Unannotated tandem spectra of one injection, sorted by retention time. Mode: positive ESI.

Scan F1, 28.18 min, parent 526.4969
strong (>30%): 107.0870 184.1721 185.1690 207.1074 254.0335 263.0679 295.8577 390.1270 464.8268 473.4140 482.2251 519.0009 522.7322 526.4902

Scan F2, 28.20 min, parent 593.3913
strong (>30%): 593.3844
medium (5-30%): 196.0669 219.1977 234.9391 257.2422 291.1452 348.1288 362.2637 411.1895 415.3297 457.4566 497.1909 591.4352 591.6191

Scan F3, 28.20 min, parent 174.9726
strong (>30%): 128.9856 131.9526 133.9892 134.9418 138.9474 138.9638 140.9520 145.9545 150.9732 154.9855 156.9634 168.0668 172.0976 174.9743

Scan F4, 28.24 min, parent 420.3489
strong (>30%): 124.1127 149.0561 165.9284 184.0718 231.1711 254.9950 258.1170 261.0266 277.1389 323.1439 331.2220 337.2090 386.0287 420.3501

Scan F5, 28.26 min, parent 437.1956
strong (>30%): 408.2988 437.1978
medium (5-30%): 235.1678 266.0473 356.8742 359.8676 371.1557 377.8968 378.8988 398.9963 412.8476 413.0104 424.1763 434.7443

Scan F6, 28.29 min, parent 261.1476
strong (>30%): 135.8999 144.9253 190.9813 199.9204 200.9510 208.9115 210.1005 216.1369 221.1896 228.1055 237.9482 246.9851 247.9111 253.0894

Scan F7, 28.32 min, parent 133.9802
strong (>30%): 107.4577 133.9799
medium (5-30%): 110.9746

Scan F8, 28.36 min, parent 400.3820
strong (>30%): 232.9376 400.3794
medium (5-30%): 184.0719 191.0283 272.1914 322.1437 334.9995 340.8788 351.1564 359.9924 368.8694 369.9857 390.3512 398.3612

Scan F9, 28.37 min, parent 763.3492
strong (>30%): 109.0160 293.0539 311.0706 312.0782 335.2180 573.2884 577.7832 609.2324 630.1705 656.5589 668.7391 717.0500 718.3429 763.3397

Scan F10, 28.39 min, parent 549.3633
strong (>30%): 549.3619
medium (5-30%): 167.0037 251.9489 359.1827 390.1665 415.6503 420.9303 467.3579 473.3624 483.2495 501.4089 505.5325 530.2076 537.9988

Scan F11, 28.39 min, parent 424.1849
strong (>30%): 133.1021 143.9933 169.0223 184.0719 220.9327 231.2195 301.8301 310.9127 321.8903 331.8797 365.1429 375.0451 416.1168 419.1778

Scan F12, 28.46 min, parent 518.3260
strong (>30%): 151.1518 184.0742 258.1106 338.3385 409.8879 461.2848 468.1965 498.4941 518.3214
medium (5-30%): 104.1082 373.1369 375.2838 441.2337 480.9740

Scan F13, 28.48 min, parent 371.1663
strong (>30%): 371.1626
medium (5-30%): 91.0536 149.1264 196.1001 226.9475 228.8963 284.2025 289.1529 316.0536 329.2502 335.2189 355.0427 360.2447 369.1898

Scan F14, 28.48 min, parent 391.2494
strong (>30%): 218.0770 291.0330 355.0248 356.0460 356.1913 357.6672 391.2467
medium (5-30%): 140.0890 161.9656 262.9193 289.9143 351.8942 355.2789 367.9678

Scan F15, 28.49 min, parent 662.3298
strong (>30%): 110.8761 131.0903 141.8554 228.0954 290.0431 437.1929 457.2394 485.0518 529.6299 569.6786 608.3824 641.3578 660.4368 662.3265

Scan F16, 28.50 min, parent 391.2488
strong (>30%): 94.0645 133.0605 136.9265 240.0698 309.0211 313.0444 321.0240 322.8895 341.0359 355.8824 356.0475 367.1805 369.1983 375.3024

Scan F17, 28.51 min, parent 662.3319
strong (>30%): 194.9986 228.0782 263.2062 437.1894 453.1567 457.2225 470.9152 541.2179 558.1116 574.7357 576.0573 585.2688 649.4317 662.3246

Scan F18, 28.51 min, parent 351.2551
strong (>30%): 99.0676 133.1018 145.1097 181.0911 226.1451 241.1994 259.2032 285.9890 301.2630 320.9696 331.1955 333.0903 347.1604 351.2512

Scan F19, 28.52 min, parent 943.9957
strong (>30%): 432.2094 436.2669 943.9914
medium (5-30%): 191.0746 257.0950 273.1793 417.2079 611.3635 768.5540 818.3999 877.1597 888.9153 901.4955 922.5964

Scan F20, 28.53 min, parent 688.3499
strong (>30%): 131.0857 151.9547 188.0897 293.0486 385.2760 413.2891 688.3433
medium (5-30%): 135.1266 266.1347 269.0826 358.9962 426.3293 505.2457 614.3872

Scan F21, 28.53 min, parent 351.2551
strong (>30%): 136.1226 154.1175 172.9518 203.1477 209.9824 217.0414 259.2052 263.1354 294.2244 310.1447 328.0208 332.8837 349.1985 351.2510

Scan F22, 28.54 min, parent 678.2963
strong (>30%): 137.0966 177.1225 192.9627 194.0860 427.8666 473.2059 558.2578 558.7278 613.6233 621.2292 629.4158 642.5975 643.0010 678.2989

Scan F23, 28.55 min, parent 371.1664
strong (>30%): 371.1634
medium (5-30%): 110.1423 137.0990 184.0744 191.9364 202.1229 225.9570 258.0019 291.2198 317.0553 329.8751 341.2311 355.0439 360.8870

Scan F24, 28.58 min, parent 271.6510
strong (>30%): 100.0799 110.9683 128.9878 136.9277 156.9776 157.0474 173.9289 176.9426 192.9628 214.9200 228.0936 237.0686 244.2048 269.1772

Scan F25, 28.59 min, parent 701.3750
strong (>30%): 701.3702
medium (5-30%): 278.1481 302.1064 439.3414 539.3203 540.3194 541.6214 693.3406
weak (<5%): 141.0489 240.9338 365.1046 370.1920 436.3092 698.3597

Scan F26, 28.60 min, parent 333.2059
strong (>30%): 333.2055
medium (5-30%): 135.0134 169.0998 232.0215 232.1518 241.2704 243.8725 261.0395 271.1454 290.8920 296.0801 300.8839 327.1894 331.1839

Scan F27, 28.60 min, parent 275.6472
strong (>30%): 103.0707 104.1089 161.0533 173.0827 184.0762 201.1129 210.9954 213.0139 216.1365 234.9504 256.2383 265.0704 270.0919 273.1502

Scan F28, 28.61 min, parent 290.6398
strong (>30%): 104.1132 106.0870 135.0851 166.0667 170.9645 195.0128 198.9684 205.0545 227.0736 240.1256 267.1483 283.0472 288.0752 288.2879

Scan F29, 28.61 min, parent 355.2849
strong (>30%): 117.0760 156.0322 222.9088 237.0810 239.0358 276.9104 278.1394 286.2182 293.0522 295.2798 297.9001 314.3025 352.2080 353.1818

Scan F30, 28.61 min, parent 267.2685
strong (>30%): 112.9906 118.9197 135.0819 136.9353 160.0427 169.0484 184.0736 198.9682 199.1508 216.9840 219.9227 235.1220 237.0963 240.0917

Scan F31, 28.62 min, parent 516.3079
strong (>30%): 104.1077 263.2368 311.2530 450.2072 457.2281 514.4213 516.3049
medium (5-30%): 111.1257 321.9010 355.8345 357.8709 428.0030 438.1977 457.2854

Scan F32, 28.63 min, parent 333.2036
strong (>30%): 333.2016
medium (5-30%): 151.0932 200.9936 247.1293 263.8784 268.9035 269.9090 276.9073 280.1037 290.1688 291.9027 298.8864 300.6702 313.1785

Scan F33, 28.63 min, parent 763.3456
strong (>30%): 143.1044 293.0498 311.0755 321.0532 478.2170 717.3373 763.3357
medium (5-30%): 240.7923 455.1127 503.3749 640.6538 674.7343 717.4282 759.9343

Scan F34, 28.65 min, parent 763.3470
strong (>30%): 171.0061 261.0276 293.0536 321.0509 494.3256 717.3376 763.3498
medium (5-30%): 265.0393 309.0504 311.0632 358.1566 516.0687 668.7436 683.0356

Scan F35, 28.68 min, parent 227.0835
strong (>30%): 93.0103 166.9597 169.0481 182.9399 183.1095 183.9420 184.0230 191.9775 194.1303 200.9453 203.1420 211.0298 212.1420 221.1452

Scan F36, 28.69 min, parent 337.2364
strong (>30%): 335.2162 337.2334
medium (5-30%): 188.0924 245.0820 269.1053 273.8867 275.9940 276.9895 277.9802 280.1265 290.9027 294.1356 294.8660 319.7522

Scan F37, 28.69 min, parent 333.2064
strong (>30%): 157.1695 185.0984 194.1137 196.1307 231.9334 233.0677 265.1280 271.7677 286.8777 289.8838 301.9194 317.0620 320.2076 333.2036

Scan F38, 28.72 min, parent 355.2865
strong (>30%): 89.0146 101.0093 123.1153 155.0251 156.0323 184.0717 187.0819 211.1196 237.0601 245.2297 263.1452 263.2380 269.0500 278.1475

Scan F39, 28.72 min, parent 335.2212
strong (>30%): 333.2040 335.2204
medium (5-30%): 158.9199 161.9758 194.9183 222.1848 252.8682 254.9218 270.0754 306.0671 307.6803 310.8738 325.6729 331.0212

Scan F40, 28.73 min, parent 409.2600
strong (>30%): 238.9650 276.9401 341.2360 342.2438 346.0536 359.2437 362.1841 365.1425 372.8717 376.1318 380.0960 393.1419 406.1794 409.2542

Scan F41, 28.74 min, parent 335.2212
strong (>30%): 335.2173
medium (5-30%): 145.0454 214.0982 231.0563 262.8907 269.9679 295.1741 295.2561 296.9091 300.9083 308.9075 326.9056 333.2062 333.3380

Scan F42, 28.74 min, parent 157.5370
strong (>30%): 96.9942 115.9680 116.9740 124.9740 125.0563 126.0011 128.0680 133.9793 134.9795 139.0718 142.9855 144.0554 145.9931
medium (5-30%): 130.9835

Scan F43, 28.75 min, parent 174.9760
strong (>30%): 97.9545 124.9762 131.1133 138.9717 141.9552 145.0837 149.0975 152.0629 156.9667 161.0666 163.1172 166.9626 172.9756 174.9729

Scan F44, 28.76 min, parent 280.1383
strong (>30%): 234.0954 246.0951 248.1100 262.1273 263.1286
medium (5-30%): 135.1221 187.1005 188.9748 205.0831 215.1341 216.1343 232.8980 247.0997 249.1167

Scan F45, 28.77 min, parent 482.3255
strong (>30%): 125.0095 138.0649 184.0734 359.1700 450.4688
medium (5-30%): 135.1198 136.9315 175.0956 203.1225 209.1045 283.0607 320.1191 403.1869 447.3083

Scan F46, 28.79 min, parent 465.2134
strong (>30%): 184.0718 378.0747 401.1689 419.1760 420.1829 421.8406 437.1830 442.1968 460.2049 462.3198
medium (5-30%): 406.1756 424.1806 425.1929 463.3147

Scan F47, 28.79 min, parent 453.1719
strong (>30%): 341.2332 350.1655 359.2443 437.3652 453.1678
medium (5-30%): 267.1320 272.9070 273.0878 309.0811 312.2483 372.1924 382.8893 386.0169 418.6507

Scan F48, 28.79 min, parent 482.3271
strong (>30%): 146.9848 149.1339 184.0733 327.1082 349.0721 434.9643 443.8111 482.3221
medium (5-30%): 217.0827 288.2880 331.1408 398.7143 428.4391 473.1848

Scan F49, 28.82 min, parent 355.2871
strong (>30%): 110.0130 140.9922 147.0407 147.1030 160.0931 219.0564 220.9297 251.1223 269.0959 293.9484 308.8923 310.1940 312.6932 341.1284

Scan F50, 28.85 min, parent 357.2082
strong (>30%): 112.9910 131.0011 135.0796 147.0354 156.0343 228.0667 254.9091 262.1396 262.9356 328.7166 336.8802 337.6693 338.8727 343.8742

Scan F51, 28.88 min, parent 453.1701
strong (>30%): 453.1650
medium (5-30%): 151.1469 184.0799 210.0892 237.9792 245.0916 254.0462 313.2632 341.2384 371.0000 371.0651 376.2014 415.1921 437.9102

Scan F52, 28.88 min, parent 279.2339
strong (>30%): 107.0882 123.1132 152.9520 153.1266 158.9200 193.9366 219.2066 231.9428 238.0866 247.1229 251.9551 252.8999 262.2298 279.2332

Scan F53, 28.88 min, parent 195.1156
strong (>30%): 109.0741 109.0991 135.0504 142.0712 148.1033 156.9638 161.1543 162.0949 174.1284 174.9711 186.0009 186.1008 192.9877 195.1154

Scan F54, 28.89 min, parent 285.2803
strong (>30%): 123.0426 260.9087 269.9089 285.2764
medium (5-30%): 121.1153 123.1176 151.0834 169.0481 173.0959 218.7710 259.9320 262.0752 263.0744 276.1465

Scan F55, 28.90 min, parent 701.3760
strong (>30%): 206.0498 437.1895 440.3426 446.1657 510.5039 701.3735
medium (5-30%): 288.1428 290.2534 371.1916 451.9263 551.7640 622.9860 659.4207 669.0876

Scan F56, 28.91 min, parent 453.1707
strong (>30%): 453.1665
medium (5-30%): 105.0305 169.0480 191.0172 203.1507 316.1670 323.2339 341.1686 375.0949 403.6780 405.1900 436.1804 444.1378 450.7430

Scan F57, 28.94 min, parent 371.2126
strong (>30%): 107.0875 135.0816 158.9750 164.9229 171.0087 223.1018 236.0876 245.0885 280.0169 310.2899 316.6976 328.0273 369.3531 371.2119

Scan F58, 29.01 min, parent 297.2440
strong (>30%): 95.0839 107.0886 115.0298 214.0747 227.0829 236.0878 246.1015 250.9439 257.2502 269.9153 275.0634 275.7103 279.2384 290.1280

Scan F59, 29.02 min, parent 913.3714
strong (>30%): 499.1626 500.1647
medium (5-30%): 437.1974 453.1523 454.1554 471.1722 489.1736 500.2207 501.1646 503.1493 615.5858 787.9857 853.2215 867.3470

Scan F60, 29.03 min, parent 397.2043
strong (>30%): 243.0437 353.2026 371.2109
medium (5-30%): 98.9984 135.0794 165.0557 174.1545 223.0990 265.1072 266.1542 318.0439 327.2036 346.8643 369.6600

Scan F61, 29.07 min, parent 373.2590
strong (>30%): 371.1630 373.2579
medium (5-30%): 98.9786 119.0855 120.0864 227.0684 231.0075 323.1806 329.2466 331.2242 333.0370 337.2195 342.0359 367.8914

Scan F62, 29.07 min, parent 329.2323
strong (>30%): 98.9746 108.0895 122.0999 131.1107 153.0649 158.1534 159.0000 178.0581 219.0208 286.2824 296.0869 299.9011 304.9314 308.2211

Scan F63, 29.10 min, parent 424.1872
strong (>30%): 119.0866 171.0632 225.0846 237.8132 292.1161 293.1200 301.9056 331.2249 361.3137 364.0219 376.8570 380.2003 419.1719 420.1737

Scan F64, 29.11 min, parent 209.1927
strong (>30%): 124.9738 125.9859 139.1137 152.9517 153.1264 156.9676 165.9384 180.9413 184.1040 185.9572 186.9431 186.9648 203.0569 204.9461

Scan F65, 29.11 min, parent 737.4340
strong (>30%): 120.0929 152.9837 311.0945 415.2127 437.1960 437.2481 443.1989 473.7121 489.1803 571.6075 573.6017 599.1018 616.7557 681.9127

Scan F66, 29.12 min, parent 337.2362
strong (>30%): 335.2192 337.2350
medium (5-30%): 157.0498 198.9653 209.0093 220.2352 221.9297 246.2104 279.7538 293.0621 294.9275 298.8996 303.2895 312.9249

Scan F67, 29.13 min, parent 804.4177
strong (>30%): 131.0834 145.0546 423.3242 437.1922 521.1411 804.4100
medium (5-30%): 294.0742 332.1436 339.3132 389.2549 402.6672 607.1515 610.6803 682.1724

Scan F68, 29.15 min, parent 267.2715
strong (>30%): 98.0311 107.0855 109.1031 110.9797 135.0814 162.9430 169.0521 178.0609 198.0015 203.9167 205.9211 227.0824 236.0883 245.0986

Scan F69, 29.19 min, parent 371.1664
strong (>30%): 108.9929 115.0530 125.0359 136.9242 183.1793 208.9344 219.0118 245.0911 256.9037 326.0565 331.1003 335.1880 336.0625 359.2484

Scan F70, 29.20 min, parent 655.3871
strong (>30%): 201.1623 239.2414 249.1966 331.0967 383.1960 413.3695 437.1892 439.3575 463.1610 520.7776 555.4411 587.1612 599.8854 609.1326

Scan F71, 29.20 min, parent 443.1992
strong (>30%): 229.9535 349.1978 358.8904 365.1537 383.1557 418.7413 419.1776 441.2076
medium (5-30%): 107.0864 157.0497 207.1986 327.0809 375.1212 412.0765

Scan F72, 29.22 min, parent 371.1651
strong (>30%): 371.1617
medium (5-30%): 135.1165 154.9483 164.9255 213.0748 221.1247 225.0132 320.2257 327.1534 327.2217 328.0209 341.2421 350.8542 369.3479

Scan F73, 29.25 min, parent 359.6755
strong (>30%): 158.9940 161.0356 359.6766
medium (5-30%): 156.0400 174.0260 183.1204 206.1068 206.1296 212.1496 251.9108 259.2493 278.1462 290.9042 357.2019

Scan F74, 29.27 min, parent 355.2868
strong (>30%): 131.0000 151.1100 156.0337 165.1272 207.0070 263.0095 263.2313 280.2198 307.0420 310.0991 331.3026 332.3105 338.2819 346.0312

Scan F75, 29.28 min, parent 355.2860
strong (>30%): 95.0819 105.0740 109.0948 133.0996 135.1196 136.9354 194.9127 200.1455 201.1682 217.0356 263.2387 314.1577 337.2734 355.2864

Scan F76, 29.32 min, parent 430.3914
strong (>30%): 152.0696 311.2948 356.2129 430.3875
medium (5-30%): 122.0187 146.1034 149.9850 154.9878 280.1481 311.3311 363.0133 378.1516 383.1487 391.2116

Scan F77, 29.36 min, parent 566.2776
strong (>30%): 184.0735 240.1037 293.0548 359.1693 359.6724 563.3132 566.2715
medium (5-30%): 156.0366 159.0052 278.1480 415.2157 499.7346 500.2284 546.6080

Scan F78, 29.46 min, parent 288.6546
strong (>30%): 115.0510 118.9232 138.9261 184.0717 195.0654 240.1020 253.0958 256.0128 257.1016 274.0119 278.1361
medium (5-30%): 149.1337 199.0019 233.9157

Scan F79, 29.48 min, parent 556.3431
strong (>30%): 184.0718 359.1750 537.3102 556.3387
medium (5-30%): 125.0032 185.1038 275.0445 315.1065 337.2742 359.6707 484.5305 500.6689 538.3253 554.7338

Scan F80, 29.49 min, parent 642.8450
strong (>30%): 184.0740 321.0503 642.8399
medium (5-30%): 171.1178 304.1454 323.0433 349.2091 385.2820 425.2579 463.8678 500.0771 504.3070 520.3457 561.8206

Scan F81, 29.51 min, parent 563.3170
strong (>30%): 184.0734 563.3173
medium (5-30%): 125.0315 161.1313 219.0502 229.2273 240.0968 278.1559 280.1431 325.1702 337.2779 359.6794 405.1895 557.0645

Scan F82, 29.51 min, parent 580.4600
strong (>30%): 270.2747 578.3170 580.4520
medium (5-30%): 181.0483 184.0714 220.0640 289.0716 359.1770 359.6738 435.7646 540.8479 543.3254 577.5908 578.4228

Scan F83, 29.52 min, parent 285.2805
strong (>30%): 72.0851 102.0334 103.0343 141.8934 174.0418 191.0969 195.1184 216.9830 220.9296 257.0987 263.0905 265.1101 269.9252 285.2827

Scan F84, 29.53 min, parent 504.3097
strong (>30%): 104.1086 107.0870 267.2035 299.2577 359.1751 359.6731 360.1781 361.2743 362.2713 379.6891 401.1701 416.1896 445.2332 504.3056

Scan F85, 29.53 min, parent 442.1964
strong (>30%): 184.9986 191.0309 214.0224 261.1262 267.0052 289.1623 298.1474 323.2110 347.1165 359.1729 359.6699 383.1542 439.2848 440.3456

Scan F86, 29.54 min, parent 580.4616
strong (>30%): 184.0781 209.1131 270.2784 308.1237 311.0949 359.1795 374.2018 391.3458 415.7758 422.7602 426.0258 436.2802 496.2911 578.3141

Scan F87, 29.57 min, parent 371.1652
strong (>30%): 98.9767 109.1031 195.7884 213.1270 273.0777 274.1305 346.1424 357.2817 369.3503 371.1616
medium (5-30%): 147.1197 240.0978 241.0695 247.9395

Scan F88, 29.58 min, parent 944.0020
strong (>30%): 104.1098 307.7187 603.5063 813.0781 885.7525 943.9966
medium (5-30%): 308.1479 437.2193 507.3134 520.3694 759.7853 805.1801 891.3374 940.9080

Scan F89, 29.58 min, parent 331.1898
strong (>30%): 104.1071 150.0582 156.9477 188.0898 195.0349 225.1206 267.2684 286.0801 299.9082 307.0735 325.0629 329.2487 329.2587 331.1924

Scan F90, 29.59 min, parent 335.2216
strong (>30%): 335.2204
medium (5-30%): 129.0556 130.0767 142.0000 167.0883 200.9624 217.0855 235.2256 252.1223 260.8851 285.2431 295.0746 301.2289 324.0883

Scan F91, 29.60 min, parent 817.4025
strong (>30%): 203.0178 361.0377 817.4008
medium (5-30%): 82.0337 122.0341 133.0813 185.0012 241.0339 276.9103 277.2149 543.3259 559.2453 609.2857 611.3003

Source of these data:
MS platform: maXis
Study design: Mass spectrometry of mouse samples from a maternal immune stimulation model of autism. Samples cover feces, intestine, cecum, brain and serum, plus plant feed and control runs.
Run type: medium control
Dose: 8 mg per 100 uL
Material: plant feed
Title: Autism MIA mouse model 20140808
Keywords: proteomics
